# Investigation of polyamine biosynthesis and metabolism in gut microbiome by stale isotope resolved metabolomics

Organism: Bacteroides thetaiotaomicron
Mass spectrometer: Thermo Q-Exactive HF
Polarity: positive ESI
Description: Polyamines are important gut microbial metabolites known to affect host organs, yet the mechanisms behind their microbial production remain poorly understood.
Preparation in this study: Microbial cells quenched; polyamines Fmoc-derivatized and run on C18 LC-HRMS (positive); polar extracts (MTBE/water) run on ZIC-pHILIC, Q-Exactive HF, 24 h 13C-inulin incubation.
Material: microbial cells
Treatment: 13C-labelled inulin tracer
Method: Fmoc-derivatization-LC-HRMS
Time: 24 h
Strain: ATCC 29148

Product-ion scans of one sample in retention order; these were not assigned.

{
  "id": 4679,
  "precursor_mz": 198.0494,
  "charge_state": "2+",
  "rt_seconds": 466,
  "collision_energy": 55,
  "mz_array": [54.397,56.966,60.719,69.071,70.066,74.085,74.097,78.998,84.045,84.081,84.961,91.055,95.086,97.008,106.992,124.951,125.003,125.035,127.087,128.071,130.008,131.997,141.070,148.018,152.062,153.071,154.073,155.389,156.975,158.003,174.494,174.985,176.013,178.078,179.086,194.024],
  "intensity_array": [6,12,7,8,12,6,11,13,7,36,6,11,7,47,35,6,67,8,8,14,9,7,11,10,37,49,9,6,10,8,6,100,32,26,34,12]
}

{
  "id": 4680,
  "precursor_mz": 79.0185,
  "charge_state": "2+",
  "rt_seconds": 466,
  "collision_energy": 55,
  "mz_array": [51.072,52.792,52.828,56.966,64.128,65.751,65.814,65.843,65.854,67.511,71.293,71.296,71.330,72.938,74.296,76.516,77.466,77.493,84.570,95.050,97.005,97.008,101.864,104.916,120.024,123.776,125.100,158.499],
  "intensity_array": [10,10,10,93,10,11,11,13,10,13,15,11,16,13,12,23,12,13,11,35,14,100,9,12,14,10,11,10]
}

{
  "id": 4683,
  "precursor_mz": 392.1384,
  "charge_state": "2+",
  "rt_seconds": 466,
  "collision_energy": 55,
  "mz_array": [70.066,84.081,86.097,149.023,165.070,172.076,178.078,179.086,180.089,205.618,227.034,265.086,283.097,301.107,304.872,308.092,326.103,329.325,349.118],
  "intensity_array": [2,4,2,13,7,2,52,100,12,3,3,6,13,2,3,15,17,5,2]
}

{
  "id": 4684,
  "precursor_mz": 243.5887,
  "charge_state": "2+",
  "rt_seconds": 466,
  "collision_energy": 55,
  "mz_array": [56.966,57.071,70.066,84.960,95.086,105.071,133.065,144.034,155.900,156.033,174.044,178.078,179.086,180.089,201.102,207.044,211.040,225.055,229.050,241.050,251.071,259.061,262.086,264.066,264.103,271.097,278.082,280.098,282.113,283.097,289.108,296.092,298.107,300.123,304.869,305.129],
  "intensity_array": [5,2,3,3,3,2,4,2,3,4,2,92,100,16,5,2,2,4,4,12,3,6,3,2,3,3,4,6,24,2,2,2,3,12,3,2]
}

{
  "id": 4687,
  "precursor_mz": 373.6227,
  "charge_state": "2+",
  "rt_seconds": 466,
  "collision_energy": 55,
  "mz_array": [81.071,84.081,99.045,105.070,116.002,121.101,123.117,131.085,133.101,145.101,159.117,178.078,179.086,180.089,184.065,186.091,201.091,202.075,209.060,219.102,227.070,245.081,250.086,271.060],
  "intensity_array": [3,2,3,3,2,2,3,2,4,2,4,59,100,13,3,2,13,3,6,5,20,16,2,5]
}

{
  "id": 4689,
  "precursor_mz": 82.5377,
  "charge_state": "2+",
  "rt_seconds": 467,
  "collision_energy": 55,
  "mz_array": [50.517,52.281,55.055,56.966,58.505,67.511,68.569,68.660,68.691,71.030,71.530,71.537,71.539,72.029,74.426,76.516,77.749,78.998,80.035,82.538,88.024,94.046,100.025,101.895,118.035,119.258,119.902,139.752],
  "intensity_array": [3,3,7,100,6,16,3,3,3,59,7,4,3,5,4,6,3,3,14,6,4,4,17,4,3,3,3,3]
}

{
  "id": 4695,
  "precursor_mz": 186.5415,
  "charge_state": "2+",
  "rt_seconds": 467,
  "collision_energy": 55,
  "mz_array": [50.396,56.966,58.296,64.453,68.538,68.592,70.066,72.052,72.082,78.998,83.086,84.960,85.040,88.022,97.008,98.060,104.956,106.992,109.053,120.024,121.008,125.003,125.139,129.103,131.049,139.019,148.018,160.019,169.097,176.014,179.086,194.024,204.008,206.581,277.840,304.876],
  "intensity_array": [16,24,15,16,19,15,15,15,15,26,27,20,29,93,100,16,19,23,28,20,22,37,17,15,17,23,17,29,41,76,25,26,26,32,17,31]
}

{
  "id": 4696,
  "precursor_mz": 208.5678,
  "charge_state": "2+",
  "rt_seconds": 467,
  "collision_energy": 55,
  "mz_array": [56.966,70.066,84.081,105.070,112.076,113.987,125.071,131.997,150.008,154.074,168.018,169.029,171.044,173.024,174.985,178.078,179.086,180.089,181.065,181.133,184.969,189.055],
  "intensity_array": [16,12,5,3,3,4,34,4,18,8,8,6,13,3,8,42,100,5,9,5,6,9]
}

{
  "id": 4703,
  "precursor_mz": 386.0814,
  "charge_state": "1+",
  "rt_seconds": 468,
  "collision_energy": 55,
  "mz_array": [120.024,136.019,138.035,146.003,146.072,164.014,178.078,179.086,180.089,300.124,304.880,308.093],
  "intensity_array": [2,2,2,3,2,3,66,100,14,2,4,2]
}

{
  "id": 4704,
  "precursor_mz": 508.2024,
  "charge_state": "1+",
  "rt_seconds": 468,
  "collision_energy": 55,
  "mz_array": [56.966,70.066,84.082,175.066,178.078,179.086,180.089,190.003,233.072,238.114,239.097,240.129,241.113,243.093,250.113,257.108,266.108,268.124,269.108,284.119,286.134,287.119,294.104,312.114,330.124],
  "intensity_array": [4,6,4,2,52,100,11,6,3,2,2,3,3,2,6,6,8,21,9,2,16,11,3,7,5]
}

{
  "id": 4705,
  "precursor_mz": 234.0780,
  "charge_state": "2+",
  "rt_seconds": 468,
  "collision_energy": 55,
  "mz_array": [51.511,56.661,56.966,58.729,58.763,58.810,58.859,60.999,61.243,64.151,84.963,97.008,102.063,104.908,105.070,151.032,158.039,165.070,176.013,178.078,179.086,180.088,187.021,189.082,197.950,200.144,217.040,291.102,335.189,379.416],
  "intensity_array": [7,7,13,9,7,9,9,11,10,8,8,11,7,19,8,9,6,20,10,54,100,20,12,15,8,7,15,7,8,8]
}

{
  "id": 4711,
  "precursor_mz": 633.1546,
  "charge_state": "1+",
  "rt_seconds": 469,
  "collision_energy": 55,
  "mz_array": [56.966,97.008,150.008,157.977,175.987,176.014,178.078,179.086,180.089,187.030,193.997,194.024,199.003,199.029,223.043,241.054,242.057,253.054,255.033,259.065,264.070,271.028,271.064,273.043,274.047,276.070,278.049,282.081,291.054,294.080,296.060,324.054,336.054,342.065,354.065,377.081],
  "intensity_array": [16,3,4,5,39,29,46,100,10,4,24,8,7,6,9,59,4,21,23,16,7,7,21,66,3,3,4,4,13,4,8,7,10,3,12,3]
}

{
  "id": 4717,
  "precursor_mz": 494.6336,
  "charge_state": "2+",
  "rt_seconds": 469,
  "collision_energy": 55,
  "mz_array": [70.066,84.081,150.007,171.992,175.987,178.078,179.086,180.089,190.002,193.998,208.013,241.054,253.053,255.033,259.064,263.082,271.064,273.043,336.054,354.065],
  "intensity_array": [3,2,2,4,6,51,100,14,11,4,3,7,6,3,2,2,4,9,4,6]
}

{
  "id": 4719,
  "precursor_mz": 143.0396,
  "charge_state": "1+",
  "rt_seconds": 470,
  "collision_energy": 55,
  "mz_array": [60.987,78.998,84.960,97.008,102.014,117.992,120.024,138.034],
  "intensity_array": [11,32,24,74,11,7,86,100]
}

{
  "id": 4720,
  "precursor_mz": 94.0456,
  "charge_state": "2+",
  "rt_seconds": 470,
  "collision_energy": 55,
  "mz_array": [52.959,53.039,56.696,56.720,56.782,62.508,65.930,65.970,65.979,65.981,65.996,67.055,71.030,71.378,71.464,74.342,74.540,77.736,88.713,90.531,91.002,91.055,91.307,92.000,96.278,102.510,109.730,121.958,123.955,130.958,132.955,148.969,150.966,153.005,164.634,171.985],
  "intensity_array": [9,9,9,8,8,8,9,11,9,9,10,42,27,9,8,8,9,10,8,10,53,11,8,10,8,26,8,45,15,53,15,100,38,9,9,16]
}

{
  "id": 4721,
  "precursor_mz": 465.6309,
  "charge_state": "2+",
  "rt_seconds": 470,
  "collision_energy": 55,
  "mz_array": [70.066,150.008,175.987,178.078,179.086,180.089,193.997,203.092,241.054,253.054,255.033,259.064,271.064,273.043,291.055,324.054,336.054,354.065,377.081],
  "intensity_array": [4,3,9,41,100,14,7,2,9,5,3,3,7,13,2,2,6,9,2]
}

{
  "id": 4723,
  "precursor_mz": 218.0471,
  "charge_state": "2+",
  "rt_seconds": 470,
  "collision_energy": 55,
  "mz_array": [56.966,70.066,84.081,97.008,97.992,116.002,116.071,120.024,120.081,121.008,127.087,130.065,138.034,138.995,139.018,144.081,148.019,154.908,156.033,172.076,176.014,177.017,177.070,178.009,178.078,179.086,180.089,189.082,190.003,194.024,195.958,199.030,203.144,213.969,247.061,272.397],
  "intensity_array": [13,15,19,12,9,10,24,5,11,6,14,17,6,8,8,43,5,19,6,12,72,10,11,7,92,100,21,6,6,24,6,7,9,6,8,5]
}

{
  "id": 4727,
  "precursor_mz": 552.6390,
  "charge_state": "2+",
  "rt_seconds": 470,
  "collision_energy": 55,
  "mz_array": [171.992,178.078,179.086,180.089,190.002,195.008,202.902,208.013,213.018,241.054,273.044],
  "intensity_array": [18,59,100,15,36,4,2,3,4,3,4]
}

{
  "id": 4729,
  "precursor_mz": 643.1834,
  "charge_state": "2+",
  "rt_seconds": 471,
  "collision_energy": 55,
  "mz_array": [98.061,114.092,115.087,157.097,165.070,171.992,175.987,178.078,179.086,180.089,190.002,193.997,208.013,241.053,253.054,257.267,258.270,259.064,270.270,271.064,273.043,288.281,324.055,336.054,354.065],
  "intensity_array": [3,7,9,3,3,2,6,44,100,13,10,3,3,6,4,3,4,3,3,5,8,3,2,7,10]
}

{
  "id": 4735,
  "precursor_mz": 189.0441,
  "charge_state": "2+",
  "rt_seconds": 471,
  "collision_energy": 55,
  "mz_array": [56.966,72.960,74.976,84.081,85.992,113.987,129.102,130.086,131.997,150.008,168.018,173.023,178.078,179.086,180.089],
  "intensity_array": [36,3,2,15,4,9,5,4,7,32,11,3,66,100,18]
}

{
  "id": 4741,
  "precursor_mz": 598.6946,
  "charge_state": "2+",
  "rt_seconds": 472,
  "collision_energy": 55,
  "mz_array": [125.071,171.992,178.078,179.086,180.089,190.002,209.128,229.050,265.086,282.113,283.097,306.113,308.092,326.102,327.107,331.108,349.118,456.159,474.169],
  "intensity_array": [4,5,60,100,13,11,4,2,10,2,19,2,18,21,2,3,3,3,2]
}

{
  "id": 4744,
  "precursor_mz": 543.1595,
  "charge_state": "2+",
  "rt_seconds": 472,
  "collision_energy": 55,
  "mz_array": [84.081,171.044,171.992,172.028,178.078,179.086,180.089,189.055,190.002,202.368,208.013,213.019,255.029,273.040,304.866,312.050,320.985],
  "intensity_array": [2,4,6,3,51,100,14,4,22,4,6,3,6,6,2,3,3]
}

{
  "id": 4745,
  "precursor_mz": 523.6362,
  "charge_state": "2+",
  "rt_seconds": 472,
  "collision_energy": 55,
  "mz_array": [86.061,86.097,132.066,171.992,175.987,178.078,179.086,180.089,190.002,208.013,241.054,253.054,273.043,354.065],
  "intensity_array": [17,9,21,8,3,40,100,7,15,2,4,3,5,2]
}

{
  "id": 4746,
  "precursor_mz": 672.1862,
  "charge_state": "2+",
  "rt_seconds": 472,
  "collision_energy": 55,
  "mz_array": [171.992,175.987,178.078,179.086,180.089,190.002,193.997,208.013,213.018,241.054,253.054,255.033,271.064,273.043,291.054,324.055,336.054,354.065,377.081],
  "intensity_array": [9,7,56,100,14,19,4,3,2,9,6,3,5,10,2,3,5,7,2]
}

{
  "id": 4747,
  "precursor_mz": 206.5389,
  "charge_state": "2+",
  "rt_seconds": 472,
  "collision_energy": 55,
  "mz_array": [52.665,57.071,61.017,65.876,74.332,79.055,86.097,88.022,105.070,106.074,116.053,119.086,122.097,131.753,150.027,162.678,178.078,179.086,180.089,267.825,317.788],
  "intensity_array": [4,9,4,4,4,5,8,5,100,5,5,4,8,4,6,5,13,15,5,5,4]
}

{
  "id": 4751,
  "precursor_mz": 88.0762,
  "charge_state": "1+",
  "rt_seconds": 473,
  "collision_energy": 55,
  "mz_array": [65.913,65.933,73.050,88.076],
  "intensity_array": [1,1,1,100]
}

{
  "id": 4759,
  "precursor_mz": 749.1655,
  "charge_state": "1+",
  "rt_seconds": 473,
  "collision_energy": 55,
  "mz_array": [56.966,70.066,153.981,171.992,178.078,179.086,190.002,195.008,208.013,213.018,223.044,241.054,255.033,259.064,264.069,271.028,273.043,291.054,296.059],
  "intensity_array": [100,2,4,52,15,26,87,13,7,12,2,16,6,4,3,2,19,4,2]
}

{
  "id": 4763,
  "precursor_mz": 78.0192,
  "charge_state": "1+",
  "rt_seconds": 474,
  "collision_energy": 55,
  "mz_array": [56.966,58.799,67.527,71.296,74.107,74.755,78.019],
  "intensity_array": [22,19,15,17,16,17,100]
}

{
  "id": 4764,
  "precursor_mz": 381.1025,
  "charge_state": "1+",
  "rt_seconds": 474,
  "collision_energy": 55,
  "mz_array": [97.008,118.008,136.019,178.078,179.086,180.089],
  "intensity_array": [5,8,11,39,100,8]
}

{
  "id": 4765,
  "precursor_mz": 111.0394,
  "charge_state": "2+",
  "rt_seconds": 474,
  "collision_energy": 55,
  "mz_array": [52.643,56.569,56.651,56.724,56.963,58.769,61.025,61.042,63.413,65.822,65.879,65.901,68.953,68.998,69.071,70.943,71.285,83.061,84.045,88.953,96.531,105.004,105.537,113.122,138.723,175.206,175.664],
  "intensity_array": [35,35,39,35,37,35,40,44,38,39,39,41,54,61,64,58,39,49,45,56,100,67,47,35,39,35,36]
}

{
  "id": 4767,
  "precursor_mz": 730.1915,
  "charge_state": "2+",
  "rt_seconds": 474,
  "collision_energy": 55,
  "mz_array": [153.981,171.044,171.992,178.078,179.086,180.089,190.002,195.008,208.013,213.018,241.054,273.044],
  "intensity_array": [2,2,28,65,100,15,45,5,5,5,5,7]
}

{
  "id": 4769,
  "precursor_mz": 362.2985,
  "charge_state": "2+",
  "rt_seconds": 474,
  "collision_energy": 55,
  "mz_array": [57.071,58.066,62.061,67.055,71.086,81.071,82.074,83.086,84.081,85.065,85.102,88.076,95.086,99.045,101.024,102.092,123.056,123.117,128.107,140.144,145.050,162.076,165.070,178.078,179.086,180.089,202.108,202.748,202.759,270.279,283.263,284.267,299.314,304.876,340.322,341.325],
  "intensity_array": [17,15,5,6,4,28,2,3,19,12,3,4,6,4,3,42,4,16,3,9,29,4,3,33,100,10,32,3,8,4,55,10,3,8,11,3]
}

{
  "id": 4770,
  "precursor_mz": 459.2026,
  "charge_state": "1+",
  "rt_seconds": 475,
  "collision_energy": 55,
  "mz_array": [110.072,178.078,179.086,180.089],
  "intensity_array": [8,59,100,11]
}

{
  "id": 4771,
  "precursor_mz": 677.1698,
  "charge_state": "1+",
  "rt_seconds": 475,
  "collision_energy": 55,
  "mz_array": [70.066,84.081,97.008,136.019,160.019,165.070,175.030,176.014,178.078,179.086,180.081,180.089,187.030,194.024,199.030,205.041,215.024,233.035],
  "intensity_array": [5,2,7,3,5,3,6,39,53,100,2,13,8,12,6,2,7,5]
}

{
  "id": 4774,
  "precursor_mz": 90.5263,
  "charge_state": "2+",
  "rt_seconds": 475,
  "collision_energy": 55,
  "mz_array": [56.966,60.089,61.160,61.226,61.688,62.776,65.039,66.120,66.179,67.511,68.775,68.791,68.953,71.546,71.635,71.687,72.489,72.938,74.644,74.705,76.516,77.377,77.972,80.766,84.875,85.022,87.005,88.316,96.010,111.812,113.964,115.965,119.094,131.975,132.561,146.842],
  "intensity_array": [50,14,14,12,12,13,32,16,14,20,15,14,29,12,16,15,13,25,16,21,17,12,14,13,14,15,39,13,16,12,100,17,14,37,13,13]
}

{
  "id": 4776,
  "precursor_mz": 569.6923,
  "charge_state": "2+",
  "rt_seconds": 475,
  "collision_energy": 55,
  "mz_array": [178.078,179.086,180.089,190.002,202.192,208.013,209.128,229.050,241.053,265.086,273.043,282.112,283.061,283.097,284.101,308.092,326.102,327.106,331.108,349.118,456.160],
  "intensity_array": [53,100,12,8,5,2,3,2,3,9,3,4,3,16,2,13,17,2,2,2,2]
}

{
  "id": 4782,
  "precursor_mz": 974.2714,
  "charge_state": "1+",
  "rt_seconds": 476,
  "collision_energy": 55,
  "mz_array": [97.008,108.024,118.008,120.024,131.040,136.019,160.019,175.030,176.014,178.078,179.086,180.089,187.030,193.040,194.024,199.029,205.040,215.024,233.035],
  "intensity_array": [9,3,9,3,13,9,7,9,62,44,100,6,16,3,23,10,5,16,14]
}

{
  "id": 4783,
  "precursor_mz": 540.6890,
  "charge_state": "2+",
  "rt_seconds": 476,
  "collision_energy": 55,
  "mz_array": [84.081,125.071,129.102,178.078,179.086,180.089,187.076,209.129,231.065,241.054,265.087,283.097,308.092,326.102],
  "intensity_array": [4,2,2,44,100,13,6,2,5,2,4,10,9,12]
}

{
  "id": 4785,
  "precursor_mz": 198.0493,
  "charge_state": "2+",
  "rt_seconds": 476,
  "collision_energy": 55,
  "mz_array": [54.631,55.019,65.797,66.018,70.066,71.538,77.991,78.998,91.052,97.008,107.109,112.782,114.055,116.071,121.008,124.076,125.003,139.018,139.087,141.276,148.019,152.062,152.071,153.070,170.081,174.025,176.014,178.078,179.086,192.035,194.024,204.471,265.265,282.714,304.868,304.886],
  "intensity_array": [4,5,4,4,32,4,5,13,4,25,4,5,17,9,9,19,10,12,12,5,12,6,9,15,24,15,100,9,11,5,21,20,5,4,13,5]
}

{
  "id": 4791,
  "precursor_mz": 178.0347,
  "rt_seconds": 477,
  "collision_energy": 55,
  "mz_array": [101.024,176.062],
  "intensity_array": [100,94]
}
